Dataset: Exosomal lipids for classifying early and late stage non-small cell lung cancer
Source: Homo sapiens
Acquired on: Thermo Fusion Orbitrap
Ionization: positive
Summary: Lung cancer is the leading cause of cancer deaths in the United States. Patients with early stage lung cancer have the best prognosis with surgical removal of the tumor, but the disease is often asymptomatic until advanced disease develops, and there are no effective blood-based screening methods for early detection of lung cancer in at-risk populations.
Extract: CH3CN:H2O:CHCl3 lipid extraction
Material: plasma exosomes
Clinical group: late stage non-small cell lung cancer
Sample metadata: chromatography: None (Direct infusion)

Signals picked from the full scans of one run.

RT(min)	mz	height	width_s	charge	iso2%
0.97	193.122	1.2e5	27	-	-
1.14	669.558	6.9e4	48	-	-
1.14	927.741	6.3e4	38	-	-
1.23	344.228	1.4e6	75	1	-
1.23	785.588	1.4e6	27	-	-
1.23	818.606	1.0e5	81	-	-
1.23	531.408	9.7e4	161	-	-
1.23	738.661	8.9e4	86	-	-
1.23	762.601	8.5e4	59	-	-
1.23	896.719	8.1e4	43	-	-
1.32	327.201	5.6e5	59	1	-
1.32	814.632	9.7e4	135	-	-
1.32	409.312	8.1e4	91	-	-
1.32	797.588	7.7e4	70	-	-
1.32	689.563	7.6e4	59	-	-
1.32	429.373	6.9e4	48	-	-
1.41	447.904	1.2e5	124	-	-
1.41	853.805	8.3e4	65	-	-
1.50	785.588	1.5e6	172	-	-
1.50	836.616	2.9e5	118	-	-
1.50	924.801	2.5e5	43	-	-
1.50	824.770	1.9e5	38	-	-
1.50	838.632	9.6e4	102	-	-
1.50	612.556	8.5e4	27	-	-
1.50	739.650	8.2e4	102	-	-
1.50	797.625	8.0e4	75	-	-
1.50	371.358	7.5e4	43	-	-
1.50	909.788	7.2e4	59	-	-
1.50	242.211	7.1e4	48	-	-
1.59	898.786	6.3e5	38	-	-
1.59	881.757	3.2e5	188	-	-
1.59	768.554	8.8e4	48	-	-
1.59	669.441	8.4e4	70	-	-
1.68	883.772	7.8e4	108	-	-
1.77	636.556	7.2e4	54	-	-
1.86	338.342	1.2e7	38	-	-
1.86	566.889	1.3e6	215	-	-
1.86	838.838	2.9e5	167	-	-
1.86	906.826	1.7e5	194	-	-
1.86	583.879	1.5e5	183	-	-
1.86	651.866	1.4e5	124	-	-
1.86	515.891	1.4e5	140	-	-
1.86	572.845	1.3e5	183	-	-
1.86	573.161	1.2e5	118	-	-
1.86	719.854	1.0e5	108	-	-
1.86	635.880	8.6e4	145	-	-
1.86	1317.217	7.6e4	48	-	-
1.86	226.180	7.2e4	59	-	-
1.86	799.679	6.7e4	32	-	-
1.95	736.857	8.9e4	81	-	-
1.95	640.833	7.5e4	22	-	-
1.95	703.867	7.3e4	65	-	-
2.04	745.643	7.6e4	43	-	-
2.13	813.620	4.3e5	86	-	-
2.13	902.729	8.1e4	43	-	-
2.13	257.247	7.1e4	59	-	-
2.13	833.651	6.7e4	65	-	-
2.22	898.786	6.7e5	54	-	-
2.22	797.742	8.7e4	140	-	-
2.22	670.650	7.4e4	27	-	-
2.22	1011.928	6.9e4	38	-	-
2.31	824.770	1.6e5	43	-	-
2.31	760.641	7.7e4	70	-	-
2.31	638.572	7.2e4	124	-	-
2.40	649.428	7.4e4	32	-	-
2.40	762.601	7.1e4	32	-	-
2.49	702.864	7.3e5	178	-	-
2.49	567.892	1.3e5	178	-	-
2.49	678.902	9.2e4	124	-	-
2.58	634.876	9.3e5	178	-	-
2.58	770.606	1.1e5	188	-	-
2.58	226.141	7.8e4	135	-	-
2.67	463.150	8.0e4	32	-	-
2.76	256.300	8.9e4	124	-	-
2.76	372.105	8.1e4	38	-	-
2.85	988.941	1.1e5	86	-	-
2.85	793.594	7.7e4	59	-	-
2.94	789.620	4.1e5	204	-	-
2.94	761.580	1.1e5	151	-	-
2.94	669.180	1.1e5	140	-	-
2.94	619.743	9.9e4	75	-	-
2.94	675.544	9.5e4	32	-	-
2.94	430.244	8.5e4	54	-	-
2.94	757.622	7.8e4	70	-	-
3.03	271.319	9.5e4	172	-	-
3.12	465.218	1.2e5	194	-	-
3.21	474.940	1.7e5	194	-	-
3.21	402.358	1.0e5	75	-	-
3.21	709.136	1.0e5	161	-	-
3.21	397.230	1.0e5	145	-	-
3.30	1213.915	1.7e5	54	-	-
3.30	446.120	1.0e5	161	-	-
3.30	560.872	8.2e4	59	-	-
3.48	270.978	1.8e5	161	-	-
3.48	420.885	1.5e5	108	-	-
3.48	504.858	1.1e5	210	-	-
3.48	742.575	8.9e4	167	-	-
3.48	640.833	8.6e4	81	-	-
3.57	244.263	2.4e6	118	1	-
3.57	565.362	1.2e5	59	-	-
